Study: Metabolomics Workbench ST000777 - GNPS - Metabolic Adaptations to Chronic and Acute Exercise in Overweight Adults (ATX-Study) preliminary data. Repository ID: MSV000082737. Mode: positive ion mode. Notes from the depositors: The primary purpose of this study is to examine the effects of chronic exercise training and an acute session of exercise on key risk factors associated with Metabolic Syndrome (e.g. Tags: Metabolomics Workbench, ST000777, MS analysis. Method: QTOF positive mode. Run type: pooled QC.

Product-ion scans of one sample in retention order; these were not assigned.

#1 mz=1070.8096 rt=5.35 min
m/e        Height [%]
---------------------
165.0940   1
198.0934   2
701.5746   2
720.5256   11
720.5486   2
723.5103   3
723.5327   5
723.5580   1
724.5460   9
863.4946   3
1010.6169  2
1070.8109  100

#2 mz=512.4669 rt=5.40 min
m/e        Height [%]
---------------------
89.0656    2
133.0839   4
327.2001   17
512.4684   100

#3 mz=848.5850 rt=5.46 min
m/e        Height [%]
---------------------
250.2461   3
250.2556   4
488.4818   4
506.4933   22
506.5241   2
524.4938   3
665.5178   14
711.5255   1
788.5222   1
789.5057   25
830.6020   27
848.5862   100

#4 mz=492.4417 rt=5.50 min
m/e        Height [%]
---------------------
60.0822    20
102.1292   100
149.0181   5
251.0478   34
307.1113   30
363.1774   79
419.2314   44
429.3739   40
475.2909   19
492.4472   47

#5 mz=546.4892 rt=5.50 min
m/e        Height [%]
---------------------
83.0862    10
100.1141   100
123.1138   24
473.4173   39
487.2706   95

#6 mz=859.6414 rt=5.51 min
m/e        Height [%]
---------------------
283.0165   7
301.1417   7
413.2625   100
469.3437   48
625.4891   8
625.5148   8
711.5391   8
859.6373   12

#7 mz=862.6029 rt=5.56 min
m/e        Height [%]
---------------------
184.0702   12
184.0838   4
520.5067   16
718.4619   6
775.5341   9
777.5073   16
777.5525   15
801.9447   9
802.5364   11
804.5031   5
804.5574   100

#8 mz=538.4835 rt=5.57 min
m/e        Height [%]
---------------------
59.0636    2
85.0281    3
88.1108    12
264.2646   7
451.3728   11
520.4907   2
520.5018   10
520.5242   1
538.4813   100

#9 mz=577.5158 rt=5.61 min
m/e        Height [%]
---------------------
81.0774    1
85.1060    2
121.0678   1
277.2131   3
413.2568   12
577.5179   100

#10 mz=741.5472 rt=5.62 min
m/e        Height [%]
---------------------
184.0725   1
413.2672   2
558.4852   13
558.5056   2
682.4399   2
682.4742   20
730.5466   11
741.5437   100

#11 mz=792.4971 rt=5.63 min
m/e        Height [%]
---------------------
162.9586   2
184.0730   23
409.1714   4
732.2363   3
733.4197   29
792.4973   100

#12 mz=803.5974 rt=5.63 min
m/e        Height [%]
---------------------
146.9799   5
184.0754   12
413.2663   100
619.4700   12
620.4726   39
744.4634   40
803.6035   49
